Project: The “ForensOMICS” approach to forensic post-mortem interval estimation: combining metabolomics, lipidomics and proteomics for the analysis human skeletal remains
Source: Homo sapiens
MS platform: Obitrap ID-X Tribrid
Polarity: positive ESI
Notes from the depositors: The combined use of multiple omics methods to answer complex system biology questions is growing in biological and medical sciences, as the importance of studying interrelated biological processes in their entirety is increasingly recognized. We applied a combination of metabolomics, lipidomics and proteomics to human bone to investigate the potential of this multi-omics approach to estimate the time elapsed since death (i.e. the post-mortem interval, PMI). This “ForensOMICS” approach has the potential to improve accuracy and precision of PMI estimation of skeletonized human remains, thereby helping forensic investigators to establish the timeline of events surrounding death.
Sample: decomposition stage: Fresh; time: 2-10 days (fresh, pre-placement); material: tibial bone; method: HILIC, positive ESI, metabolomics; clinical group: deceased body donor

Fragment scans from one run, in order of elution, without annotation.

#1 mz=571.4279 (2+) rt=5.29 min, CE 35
mzs = [133.0852, 149.8717, 156.5167, 173.4587, 177.1112, 221.1369, 236.8598, 254.0107, 519.7997, 521.3967, 573.3387, 649.8301, 856.9835, 999.9186];
intensities = [0.583, 0.091, 0.092, 1.000, 0.455, 0.153, 0.116, 0.110, 0.122, 0.118, 0.102, 0.109, 0.115, 0.140];

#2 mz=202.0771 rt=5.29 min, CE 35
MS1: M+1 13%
mzs = [110.8868, 135.0260, 177.8188, 202.0768];
intensities = [0.028, 0.030, 0.028, 1.000];

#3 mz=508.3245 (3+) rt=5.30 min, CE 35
mzs = [133.0851, 173.4586, 175.3464, 177.1116, 177.7180, 189.0495, 199.1237, 221.1376, 248.9294, 270.7917, 393.6237, 441.0033, 491.4297, 1148.3667];
intensities = [0.294, 1.000, 0.076, 0.127, 0.084, 0.079, 0.082, 0.149, 0.093, 0.079, 0.094, 0.088, 0.311, 0.104];

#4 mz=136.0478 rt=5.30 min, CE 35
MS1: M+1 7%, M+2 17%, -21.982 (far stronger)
mzs = [58.9386, 72.9453, 86.8630, 91.0536, 91.0722, 118.0393, 136.0498];
intensities = [0.062, 0.053, 0.063, 0.085, 0.051, 0.127, 1.000];

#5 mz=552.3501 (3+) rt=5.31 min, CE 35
mzs = [160.2205, 160.8810, 177.1115, 203.7210, 221.1386, 520.6168, 535.4545, 688.9606, 815.7210, 1063.5283, 1140.2191, 1150.8901, 1256.1787, 1441.7594];
intensities = [0.176, 0.199, 0.364, 0.210, 0.269, 0.268, 1.000, 0.258, 0.244, 0.302, 0.240, 0.255, 0.260, 0.274];

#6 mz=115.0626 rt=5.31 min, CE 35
mzs = [70.0648, 87.0742, 115.0627];
intensities = [1.000, 0.447, 0.746];

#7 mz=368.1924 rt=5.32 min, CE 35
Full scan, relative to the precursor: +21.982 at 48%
mzs = [70.0647, 108.9502, 110.8673, 124.9150, 130.0945, 132.0896, 144.1838, 186.1230, 280.1274, 297.8439];
intensities = [1.000, 0.195, 0.137, 0.160, 0.134, 0.156, 0.157, 0.168, 0.310, 0.173];

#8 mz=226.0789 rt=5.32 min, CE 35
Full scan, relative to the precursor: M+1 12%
mzs = [58.0515, 84.9694, 103.9972, 109.9393, 226.0787];
intensities = [0.252, 0.268, 0.260, 0.264, 1.000];

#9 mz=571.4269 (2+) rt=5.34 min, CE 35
mzs = [133.0852, 134.0885, 173.4549, 173.4644, 177.1112, 221.1370, 267.4150, 370.5581, 563.4180, 731.7303, 780.2002, 781.7276, 1077.7775, 1129.2816];
intensities = [0.962, 0.191, 0.443, 1.000, 0.603, 0.193, 0.158, 0.157, 0.245, 0.162, 0.194, 0.185, 0.161, 0.177];

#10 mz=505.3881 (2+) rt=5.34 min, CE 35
mzs = [133.0852, 173.4620, 177.1114, 199.1245, 221.1373, 239.9334, 287.2412, 309.1901, 340.4487, 362.2212, 395.3172, 526.8556, 775.7670, 999.3283];
intensities = [0.518, 1.000, 0.272, 0.145, 0.167, 0.083, 0.081, 0.079, 0.078, 0.294, 0.083, 0.092, 0.105, 0.090];

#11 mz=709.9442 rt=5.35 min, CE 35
mzs = [87.0440, 89.0598, 133.0861, 155.0317, 177.1125, 197.8443, 221.1390, 298.8276, 313.3020, 496.2692, 552.3357];
intensities = [0.275, 1.000, 0.867, 0.147, 0.449, 0.153, 0.205, 0.152, 0.148, 0.341, 0.282];

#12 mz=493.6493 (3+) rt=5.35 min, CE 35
mzs = [133.0852, 147.3289, 147.3476, 147.3573, 147.3649, 147.3747, 173.4627, 221.1372, 265.1624, 292.2116, 306.4207, 363.7888, 471.7935, 1365.8376];
intensities = [0.980, 0.368, 0.425, 0.632, 0.449, 0.374, 0.684, 0.446, 0.454, 0.396, 0.356, 0.429, 1.000, 0.385];

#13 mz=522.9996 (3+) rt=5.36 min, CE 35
mzs = [131.0189, 133.0851, 153.0793, 173.4578, 177.1114, 207.2122, 220.7343, 221.1371, 246.0222, 322.6293, 369.3700, 414.4670, 788.4006, 1534.9170];
intensities = [0.200, 1.000, 0.189, 0.733, 0.673, 0.245, 0.224, 0.369, 0.234, 0.226, 0.240, 0.268, 0.265, 0.311];

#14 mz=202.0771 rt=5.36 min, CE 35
mzs = [69.4494, 76.1319, 87.0627, 103.0254, 134.5528, 137.4043, 147.3324, 147.3410, 147.3507, 147.3603, 147.3699, 150.6926, 173.4620, 202.0769];
intensities = [0.031, 0.030, 0.034, 0.031, 0.038, 0.031, 0.029, 0.045, 0.062, 0.061, 0.057, 0.029, 0.061, 1.000];

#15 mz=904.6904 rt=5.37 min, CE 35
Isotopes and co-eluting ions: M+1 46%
mzs = [97.8983, 109.8948, 133.0855, 134.9238, 152.8293, 193.2106, 205.7951, 239.2382, 279.7640, 798.0681];
intensities = [0.375, 0.452, 1.000, 0.513, 0.546, 0.765, 0.596, 0.628, 0.610, 0.840];

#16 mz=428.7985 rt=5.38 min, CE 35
mzs = [70.0647, 77.9088, 77.9117, 90.1103, 216.1573, 329.2761, 356.1920];
intensities = [1.000, 0.636, 0.614, 0.550, 0.551, 0.585, 0.579];

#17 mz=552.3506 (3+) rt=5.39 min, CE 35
mzs = [136.5656, 155.8480, 163.9470, 173.4552, 173.4650, 177.1112, 188.1294, 202.4233, 218.0975, 320.4062, 365.7758, 453.6377, 535.4542, 806.8025];
intensities = [0.133, 0.115, 0.148, 0.735, 1.000, 0.320, 0.124, 0.176, 0.130, 0.164, 0.158, 0.162, 0.685, 0.196];

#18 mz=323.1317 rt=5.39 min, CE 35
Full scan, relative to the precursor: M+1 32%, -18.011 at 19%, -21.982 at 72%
mzs = [62.1130, 64.5618, 66.3748, 80.4526, 109.8471, 114.2311, 115.1657, 147.3353, 147.3548, 147.3632, 147.3737, 173.4573, 217.0909, 323.1314];
intensities = [0.090, 0.080, 0.081, 0.101, 0.079, 0.085, 0.102, 0.092, 0.139, 0.183, 0.097, 0.177, 0.092, 1.000];

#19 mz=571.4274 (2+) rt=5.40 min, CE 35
mzs = [115.5494, 117.0905, 133.0852, 133.2340, 145.7542, 149.4317, 173.4529, 173.4630, 177.1111, 206.4738, 315.3713, 413.8332, 560.1207, 778.3256];
intensities = [0.120, 0.177, 0.820, 0.133, 0.107, 0.119, 0.177, 1.000, 0.174, 0.132, 0.126, 0.128, 0.133, 0.138];

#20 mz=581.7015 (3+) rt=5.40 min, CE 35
mzs = [144.8466, 173.4588, 173.8637, 193.2835, 202.7986, 221.1373, 299.3050, 311.4193, 430.8203, 463.1153, 671.4194, 897.1835, 963.1343, 1029.7209];
intensities = [0.089, 1.000, 0.097, 0.089, 0.101, 0.154, 0.108, 0.106, 0.103, 0.106, 0.098, 0.113, 0.100, 0.135];

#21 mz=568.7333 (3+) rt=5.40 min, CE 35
mzs = [147.3401, 147.3491, 147.3578, 147.3666, 147.3758, 173.4586, 177.1120, 221.1371, 284.7978, 551.4501, 613.1650, 1248.8390, 1370.5398, 1555.4855];
intensities = [0.342, 0.415, 0.655, 0.434, 0.387, 0.512, 0.416, 0.589, 0.290, 1.000, 0.335, 0.407, 0.342, 0.353];

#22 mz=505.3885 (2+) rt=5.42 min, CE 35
mzs = [133.0853, 173.4578, 173.4670, 177.1114, 221.1379, 297.8038, 347.2252, 362.2219, 362.7248, 423.5272, 437.7648, 485.4905, 814.3867, 825.7441];
intensities = [0.579, 1.000, 0.276, 0.289, 0.180, 0.120, 0.136, 0.172, 0.161, 0.124, 0.116, 0.121, 0.118, 0.124];

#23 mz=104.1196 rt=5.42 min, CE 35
mzs = [58.0648, 59.0726, 60.0804];
intensities = [0.277, 0.059, 1.000];

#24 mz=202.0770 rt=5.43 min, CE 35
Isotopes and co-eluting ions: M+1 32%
mzs = [54.9479, 122.1081, 191.1205, 202.0770];
intensities = [0.033, 0.042, 0.035, 1.000];

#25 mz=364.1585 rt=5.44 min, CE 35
mzs = [73.2411, 83.1298, 88.1959, 98.3764, 112.5879, 142.2684, 146.5797, 173.4581, 173.4676, 272.9973, 350.2813, 364.1585];
intensities = [0.050, 0.056, 0.059, 0.059, 0.055, 0.065, 0.070, 0.712, 0.120, 0.065, 0.060, 1.000];

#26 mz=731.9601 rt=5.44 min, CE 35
mzs = [87.0439, 89.0598, 113.0893, 122.9919, 133.0861, 177.1124, 213.1851, 221.1389, 366.3706, 607.2416, 703.8028];
intensities = [0.198, 1.000, 0.164, 0.142, 0.569, 0.345, 0.146, 0.232, 0.159, 0.207, 0.174];

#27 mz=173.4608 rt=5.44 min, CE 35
mzs = [53.9572, 54.7734, 57.1675, 62.4243, 63.7918, 66.7617, 68.2861, 77.8810, 95.4942, 99.0070, 173.4574];
intensities = [0.316, 0.277, 0.360, 0.372, 0.286, 0.287, 0.335, 0.326, 0.292, 0.375, 1.000];

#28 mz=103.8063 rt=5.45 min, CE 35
mzs = [58.0648, 59.0726, 60.0804];
intensities = [0.246, 0.058, 1.000];

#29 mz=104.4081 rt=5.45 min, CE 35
mzs = [58.0648, 59.0726, 60.0804];
intensities = [0.492, 0.076, 1.000];

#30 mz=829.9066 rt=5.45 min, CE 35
mzs = [121.1384, 122.9481, 143.1546, 194.0796, 313.8353, 448.7002, 740.8184];
intensities = [0.728, 0.594, 0.762, 0.887, 1.000, 0.979, 0.964];
